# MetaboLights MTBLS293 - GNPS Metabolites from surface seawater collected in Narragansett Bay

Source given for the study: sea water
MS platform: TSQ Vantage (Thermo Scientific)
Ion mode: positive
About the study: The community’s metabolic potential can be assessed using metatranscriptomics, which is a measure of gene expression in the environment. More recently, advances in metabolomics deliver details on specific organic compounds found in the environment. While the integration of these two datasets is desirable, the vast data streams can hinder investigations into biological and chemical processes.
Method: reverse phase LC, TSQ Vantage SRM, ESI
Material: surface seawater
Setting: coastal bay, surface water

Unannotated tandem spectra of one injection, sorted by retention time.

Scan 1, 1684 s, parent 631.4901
strong (>30%): 319.135 375.356
medium (5-30%): 613.271 622.258 347.071 530.285 464.469 565.587
weak (<5%): 588.501 614.035 612.670 555.841 217.072 571.364

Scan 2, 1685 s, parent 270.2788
strong (>30%): 87.947 101.898 225.920 115.984 200.119
medium (5-30%): 186.225 130.165 172.085 144.176 158.007 252.201 109.043 135.113 228.958

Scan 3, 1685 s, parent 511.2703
strong (>30%): 493.254 429.113 333.078 492.428 453.087 466.875 364.964 482.436
medium (5-30%): 494.326 469.028 385.188 428.387 407.274 255.154

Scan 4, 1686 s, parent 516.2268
strong (>30%): 497.422 498.463
medium (5-30%): 495.887 463.353 471.164 434.222 371.248 479.221 506.787 414.386 464.562 480.720 447.741 460.269

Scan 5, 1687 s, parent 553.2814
strong (>30%): 535.319 534.403 493.235 391.338 509.158 492.273
medium (5-30%): 317.232 485.423 454.461 516.889 390.203 508.384 470.432 363.260

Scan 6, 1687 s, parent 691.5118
strong (>30%): 319.175 395.326 673.421 375.293 339.361 631.291 609.528 549.277
medium (5-30%): 435.067 409.018 393.057 347.079 498.127 548.449

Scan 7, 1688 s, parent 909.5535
strong (>30%): 511.221 848.451
medium (5-30%): 601.347 657.380 513.363 849.444 583.252 789.515
weak (<5%): 890.476 655.349

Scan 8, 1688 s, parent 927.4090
strong (>30%): 475.245
medium (5-30%): 671.431 643.582 321.258 476.252 867.407 811.411 349.053 571.019 653.194 657.374 854.144 506.323
weak (<5%): 807.466

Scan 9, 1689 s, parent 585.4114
strong (>30%): 357.231
medium (5-30%): 259.092 358.193
weak (<5%): 339.222 260.237 568.407 527.455

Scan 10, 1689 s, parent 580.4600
strong (>30%): 498.446 521.459 563.266 299.247 562.339 281.261 520.882 411.056 317.239 343.320
medium (5-30%): 476.389 378.356 413.249 512.831

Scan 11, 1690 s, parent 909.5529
strong (>30%): 511.266
medium (5-30%): 513.276 601.300 512.343 613.385 657.298 653.517 583.432 849.457 581.108 892.168 514.451 655.451
weak (<5%): 511.831

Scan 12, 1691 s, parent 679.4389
strong (>30%): 491.337 505.390 423.130
medium (5-30%): 661.507 619.336 660.548 618.343 211.071 248.957 620.371 635.369 662.382 559.586 643.293

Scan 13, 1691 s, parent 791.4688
strong (>30%): 489.162 543.293
medium (5-30%): 731.528 773.192
weak (<5%): 563.472 615.764 624.227 661.372 331.204 732.981 772.516

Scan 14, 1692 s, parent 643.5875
strong (>30%): 625.392 626.461 583.283 574.874 575.479
medium (5-30%): 569.461 599.561 484.341 523.146 506.418 527.456 305.298 476.564 480.206

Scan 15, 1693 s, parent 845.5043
strong (>30%): 393.209 827.625 785.448
medium (5-30%): 813.452 548.473 717.492 549.522 474.803 676.685 708.747 670.960 799.404 527.198 588.327

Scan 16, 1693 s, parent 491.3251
strong (>30%): 293.085 349.034
weak (<5%): 473.215 237.127

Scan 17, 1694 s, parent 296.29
strong (>30%): 261.174 279.241
medium (5-30%): 149.084 163.058 212.078 278.119 184.142 198.128 135.177 177.094 165.143 137.135
weak (<5%): 240.293 156.120

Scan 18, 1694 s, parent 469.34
strong (>30%): 412.971 451.208
medium (5-30%): 400.993 409.290 271.176 343.338 292.154 388.292 442.168 386.854 423.829 428.152 308.102 301.142

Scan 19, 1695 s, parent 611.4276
strong (>30%): 357.180 358.163
medium (5-30%): 259.074 339.068
weak (<5%): 260.216 299.161

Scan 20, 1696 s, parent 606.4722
strong (>30%): 317.117 299.251 335.031 547.430
medium (5-30%): 588.437 463.197 589.445 237.159 538.344 548.433 366.222 446.383 219.255 571.130

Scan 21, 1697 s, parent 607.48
strong (>30%): 589.229 589.994 547.365 299.350 317.254 564.515
medium (5-30%): 526.337 291.260 300.368 554.528 571.452 318.220 548.254 595.858

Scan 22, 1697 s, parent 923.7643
strong (>30%): 641.530 639.468
medium (5-30%): 864.620 319.213 864.062 640.414 321.230 906.447 642.573 627.359 603.616
weak (<5%): 625.359 880.786 856.098

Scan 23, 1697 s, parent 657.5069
strong (>30%): 319.197
medium (5-30%): 375.229 639.118 640.325 611.265 597.440 575.879 629.362 392.340 453.023 386.311 545.498
weak (<5%): 560.886 355.318

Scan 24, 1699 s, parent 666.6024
strong (>30%): 607.345 606.250 648.510
medium (5-30%): 577.649 612.330 625.483 622.475 620.395 530.368 639.320 649.253 443.652 634.532 621.269

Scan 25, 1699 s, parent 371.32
strong (>30%): 258.956 128.957 146.924
medium (5-30%): 240.734 309.323 353.224 355.073 328.919 220.162 327.974 254.712 110.972
weak (<5%): 285.287 290.188

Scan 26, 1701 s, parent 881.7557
strong (>30%): 821.379 761.509 852.741 845.543 863.281
medium (5-30%): 837.866 599.504 821.884 577.434 823.502 254.919 579.305 851.009 625.615

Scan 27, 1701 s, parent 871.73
strong (>30%): 614.492 615.656 853.468
medium (5-30%): 319.217 615.050 561.134 704.721 593.527 811.473 359.278 713.202 803.619 320.240 551.318

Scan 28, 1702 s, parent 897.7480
strong (>30%): 641.444 615.493
medium (5-30%): 613.433 319.186 599.472 642.453 640.479 614.670 616.349 321.090 577.386
weak (<5%): 602.437 838.299 320.225

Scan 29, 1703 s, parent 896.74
strong (>30%): 639.478 613.521
medium (5-30%): 319.118 836.357 828.391 611.492
weak (<5%): 599.534 811.372 557.900 759.812 699.833 760.663 583.412

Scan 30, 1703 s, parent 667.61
strong (>30%): 607.393
medium (5-30%): 649.344 608.474 383.462 453.240 610.511 349.947 649.868 599.533 357.128 552.338 631.465 547.344 623.550

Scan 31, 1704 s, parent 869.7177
strong (>30%): 613.456
medium (5-30%): 319.280 540.928 810.354 720.285 552.222 841.440 734.486 551.270
weak (<5%): 418.125 730.155 645.982 491.493 817.147

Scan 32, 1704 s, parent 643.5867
strong (>30%): 626.306 627.066
medium (5-30%): 477.190 562.607 585.503 519.134 624.740 517.297 595.496 476.216 394.246 594.494 540.227 574.349

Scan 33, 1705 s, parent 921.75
strong (>30%): 861.389 639.445
medium (5-30%): 625.435 801.677 664.340 638.613 741.567 319.253
weak (<5%): 663.760 903.696 599.410 263.269 619.458 285.219

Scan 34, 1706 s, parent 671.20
strong (>30%): 509.159
medium (5-30%): 347.061 510.019 652.389 365.155 611.181 597.087 625.145 598.412 375.249 610.161 626.375 653.769 622.356

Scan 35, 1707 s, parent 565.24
strong (>30%): 503.210 521.274
medium (5-30%): 504.312 547.263 522.282 537.039 477.359
weak (<5%): 505.376 492.270 493.217 546.360 538.134 281.188 535.573

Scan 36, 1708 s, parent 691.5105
strong (>30%): 375.103 339.183 319.191 395.195 548.401 631.474 673.239 505.452 377.398 515.374 535.528 547.266
medium (5-30%): 435.156 673.875

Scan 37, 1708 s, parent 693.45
strong (>30%): 505.393 437.254
medium (5-30%): 633.544 675.367 556.450 633.006 227.166 249.101 624.868
weak (<5%): 635.319 573.495 647.415 319.099 524.465

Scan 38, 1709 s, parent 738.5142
strong (>30%): 678.337 720.470 703.143
medium (5-30%): 656.499 634.641 449.440 533.988 679.401 728.841 335.209 399.177 381.221 586.332 313.299

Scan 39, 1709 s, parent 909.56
strong (>30%): 511.244 848.411 513.326
medium (5-30%): 849.507 788.363 593.518 789.675 652.538 754.405
weak (<5%): 583.535 613.331 617.524 635.392

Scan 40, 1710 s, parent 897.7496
strong (>30%): 642.557 616.300 614.397 641.561
medium (5-30%): 615.466 321.194 613.422 643.554 881.276 319.170 753.438 320.133 871.800 783.522

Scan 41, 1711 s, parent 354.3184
strong (>30%): 314.218 313.156
medium (5-30%): 332.142 331.069 296.172 295.115
weak (<5%): 337.123

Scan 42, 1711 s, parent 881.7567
strong (>30%): 625.561 599.425 577.337
medium (5-30%): 864.144 632.346 822.598 686.457 644.904 677.740 603.304 746.805 824.239 702.272 706.674

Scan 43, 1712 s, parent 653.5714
strong (>30%): 653.562
medium (5-30%): 635.313 383.291 636.235 617.557 492.364 585.085 516.947 441.511 402.228 606.921 573.276 513.566
weak (<5%): 557.360

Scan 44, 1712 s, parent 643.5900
strong (>30%): 626.244 625.285 575.217 585.875 539.396 579.361 351.167 611.148 435.270 438.771 387.433 481.501 355.313
medium (5-30%): 506.557

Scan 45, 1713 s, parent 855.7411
strong (>30%): 599.757 795.626 558.479 837.258 817.308
medium (5-30%): 825.356 768.639 692.632 553.494 515.379 838.363 607.558 819.550 739.376

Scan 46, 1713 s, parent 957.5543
strong (>30%): 957.542
weak (<5%): 655.383 896.815 888.743 672.584 836.555

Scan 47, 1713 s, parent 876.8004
strong (>30%): 817.463
medium (5-30%): 577.487 603.400 757.648 859.358 578.422 604.687 733.314 795.054 833.434 697.605 849.643 860.652
weak (<5%): 397.311

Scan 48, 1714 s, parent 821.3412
strong (>30%): 761.427
medium (5-30%): 760.477 802.705 701.318 560.201 803.519 752.438 762.507 642.477 641.279 776.527
weak (<5%): 633.557 594.576 695.406

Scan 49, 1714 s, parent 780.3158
strong (>30%): 763.114
medium (5-30%): 719.458 549.089 509.205 720.396
weak (<5%): 659.568

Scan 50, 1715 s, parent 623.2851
strong (>30%): 606.235 605.254
medium (5-30%): 546.203 545.136
weak (<5%): 592.460 563.426 464.376 566.537 579.269 508.370 564.165 556.660

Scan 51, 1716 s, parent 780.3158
strong (>30%): 764.073
medium (5-30%): 763.140 510.046 550.110 509.156 720.412
weak (<5%): 721.375 549.150 295.105

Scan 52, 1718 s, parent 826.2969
strong (>30%): 762.817 529.484 765.531 543.284 505.154 565.343 569.274 756.757 597.435 658.322 533.318 808.590 471.313 767.400

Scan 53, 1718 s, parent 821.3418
strong (>30%): 761.457 763.108 762.557
medium (5-30%): 780.217 701.500 779.688 661.371 558.091
weak (<5%): 509.038 777.052 775.625 776.249 446.345 803.465

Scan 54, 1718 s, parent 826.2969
strong (>30%): 782.560 517.391 545.368 531.534 791.272 573.486 749.690 783.648 667.321 530.112 577.196 469.424 809.748 700.391

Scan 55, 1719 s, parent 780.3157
strong (>30%): 765.092 764.221
medium (5-30%): 721.137 511.296 550.138 551.239
weak (<5%): 722.295 661.498 510.263 509.042 721.638 662.443

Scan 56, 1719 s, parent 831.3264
strong (>30%): 812.537 771.612 813.229
medium (5-30%): 546.638 748.536 659.460 551.362 700.127 513.379 747.265 519.515 533.406 369.069 784.457

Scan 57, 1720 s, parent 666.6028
strong (>30%): 607.264 606.475 648.459 649.181 642.904
medium (5-30%): 503.225 547.527 534.357 315.048 523.421 625.863 598.686 620.470 339.197

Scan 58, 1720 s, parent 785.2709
strong (>30%): 727.588 530.473 559.622 626.442 671.208 616.740 667.532 614.540 613.396 586.469 768.535 504.288 531.169 489.245

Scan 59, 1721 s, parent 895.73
strong (>30%): 835.543
medium (5-30%): 638.210 777.442 690.843 573.399 852.801 380.397

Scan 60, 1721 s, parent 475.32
strong (>30%): 457.293
medium (5-30%): 458.398 414.304 432.351 415.323 433.356 456.292 394.279 431.740 401.658

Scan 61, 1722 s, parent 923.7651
strong (>30%): 641.456
medium (5-30%): 639.586 319.204 321.347 864.488 627.315 667.492 603.639
weak (<5%): 642.522 804.557 640.569 871.400 625.312 906.831

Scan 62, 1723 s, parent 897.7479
strong (>30%): 641.384 615.503
medium (5-30%): 613.442 321.263 319.298 616.631 614.500 642.524 640.359 838.426 599.486 782.443 762.552
weak (<5%): 320.165

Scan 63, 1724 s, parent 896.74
strong (>30%): 639.410 613.439
medium (5-30%): 319.235
weak (<5%): 599.863 836.623 686.463 757.138 577.371 641.292 754.984

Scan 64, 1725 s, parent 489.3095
strong (>30%): 309.105
medium (5-30%): 291.132 253.098 420.768 433.286 310.127 471.377 470.210 352.847
weak (<5%): 377.107 408.211 364.290 472.495 292.111

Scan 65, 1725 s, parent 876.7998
strong (>30%): 577.437 808.431 740.794 603.405 816.385 718.816
medium (5-30%): 830.112 858.412 758.878 720.570 830.695 325.151 755.395 759.552

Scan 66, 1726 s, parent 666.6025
strong (>30%): 607.223 649.337 650.085
medium (5-30%): 608.433 489.198 609.255 547.507 413.167 410.963 439.536 446.009 569.117 541.137 520.928

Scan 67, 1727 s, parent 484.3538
strong (>30%): 411.266
medium (5-30%): 466.731 306.144
weak (<5%): 465.872 402.465 317.273 467.567 453.245 284.177 439.122 417.055 331.237 400.258 410.346

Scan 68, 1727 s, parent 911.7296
strong (>30%): 614.528 654.541 613.390 513.404 893.378 655.441
medium (5-30%): 628.657 850.913 853.293 851.604 874.861 653.207 774.779 791.279

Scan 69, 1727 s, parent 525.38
strong (>30%): 467.174 507.306 443.178 479.317 456.550 506.802 406.177 405.280 465.011 465.567
medium (5-30%): 317.199 352.428 516.129 508.280

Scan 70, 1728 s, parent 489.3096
strong (>30%): 309.082
medium (5-30%): 291.029 252.990 433.194 310.135 377.166 254.137
weak (<5%): 473.515 235.079 349.335 421.903 322.317 363.223 292.129

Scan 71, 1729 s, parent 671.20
strong (>30%): 509.227 653.228
medium (5-30%): 347.137 365.091 610.419 603.018 319.083 652.321 510.096 597.009 625.198 551.201 589.343 627.525

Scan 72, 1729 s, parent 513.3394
strong (>30%): 412.167 411.184 495.279
medium (5-30%): 453.233 417.282 273.207 414.345 455.527 496.222 351.360 494.375 347.281 362.703 271.199

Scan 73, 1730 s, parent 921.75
strong (>30%): 921.747
medium (5-30%): 861.587 639.585
weak (<5%): 801.473 903.210 625.474 637.486 802.956 619.650 573.237 620.498 666.657 605.708 785.220

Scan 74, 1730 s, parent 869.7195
strong (>30%): 613.460 319.245
medium (5-30%): 853.090 587.573 820.663
weak (<5%): 852.486 614.504 756.452 624.656 605.492 513.956 543.321 853.715 592.130

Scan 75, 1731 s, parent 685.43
strong (>30%): 667.494 625.261 666.701 661.464 389.236 641.409 507.226 548.497 670.394
medium (5-30%): 612.417 347.128 616.753 651.240 602.417

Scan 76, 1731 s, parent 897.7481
strong (>30%): 642.471 641.514 616.766
medium (5-30%): 614.493 613.495 615.396 319.183 602.651 881.263 321.296 763.241 600.656 783.420 643.512

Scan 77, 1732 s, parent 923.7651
strong (>30%): 642.455 640.491 641.491
medium (5-30%): 319.270 906.836 639.461 907.452 628.436 627.729 320.350 595.645 888.740 622.851 669.340

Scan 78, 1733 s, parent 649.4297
strong (>30%): 393.285 589.289 491.322 461.358 477.286 505.270 475.131 631.280 337.223
medium (5-30%): 603.505 613.622 421.301 323.353 591.126

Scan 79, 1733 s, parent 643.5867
strong (>30%): 625.256
medium (5-30%): 626.092 573.405 533.427 387.229 583.520 483.502 605.573 607.269
weak (<5%): 515.532 358.298 598.501 597.567 560.560

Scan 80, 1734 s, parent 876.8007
strong (>30%): 817.487 577.501
medium (5-30%): 603.444 757.446 859.355 597.287 816.893 819.422
weak (<5%): 587.754 698.418 697.263 824.287 788.143 777.037

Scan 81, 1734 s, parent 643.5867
strong (>30%): 626.215 627.294
medium (5-30%): 353.323 575.320 459.030 371.307 507.790 584.462 301.181 507.108 429.015 519.270 477.374 315.004

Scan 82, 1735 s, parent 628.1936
strong (>30%): 610.166 371.040 374.927 609.250 355.014 339.237
medium (5-30%): 592.537 285.142 569.326 581.232 598.283 391.288 223.149 523.305

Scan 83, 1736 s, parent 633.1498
strong (>30%): 573.345 615.187 377.237 319.206 320.251 614.031 435.434 600.523 538.312 496.827 514.360
medium (5-30%): 614.613 426.188 605.371

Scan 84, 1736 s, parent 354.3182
strong (>30%): 314.204 313.177 332.045
medium (5-30%): 331.033 296.132
weak (<5%): 295.125 327.210 337.303 267.088 129.075 273.117

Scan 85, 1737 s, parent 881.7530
strong (>30%): 599.561 625.498 822.263 603.581
medium (5-30%): 754.340 864.364 692.455 848.133 814.452 344.291 624.927 724.653 761.047 577.988

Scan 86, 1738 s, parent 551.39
strong (>30%): 211.124 533.407 534.309 491.273 267.166 493.450 444.108 415.196
medium (5-30%): 343.298 425.415 430.944 492.483 532.430 372.811

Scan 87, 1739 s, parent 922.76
strong (>30%): 639.499
medium (5-30%): 318.980 862.499 640.522 876.786 625.497
weak (<5%): 904.294 751.505 894.081 320.331 620.652 631.005 854.691 837.719

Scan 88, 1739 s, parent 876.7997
strong (>30%): 818.412
medium (5-30%): 578.440 758.526 860.532 604.439 861.609 577.590 843.301 603.531
weak (<5%): 816.231 658.469 742.576 831.215 540.533

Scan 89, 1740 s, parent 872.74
strong (>30%): 615.442
medium (5-30%): 321.316 616.391 812.595 854.546 614.797 814.043 787.610 613.507
weak (<5%): 534.320 836.183 732.965 772.407 810.978

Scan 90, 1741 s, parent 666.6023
strong (>30%): 607.351 621.442 649.442 606.380 453.165 454.428 648.622 598.784
medium (5-30%): 546.168 399.980 631.204 353.391 486.390 410.069

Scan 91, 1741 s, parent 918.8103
strong (>30%): 661.532
medium (5-30%): 601.228 882.236 657.305 424.082 714.696 841.302 782.724 801.736 621.153 524.648 622.211 656.490 858.619
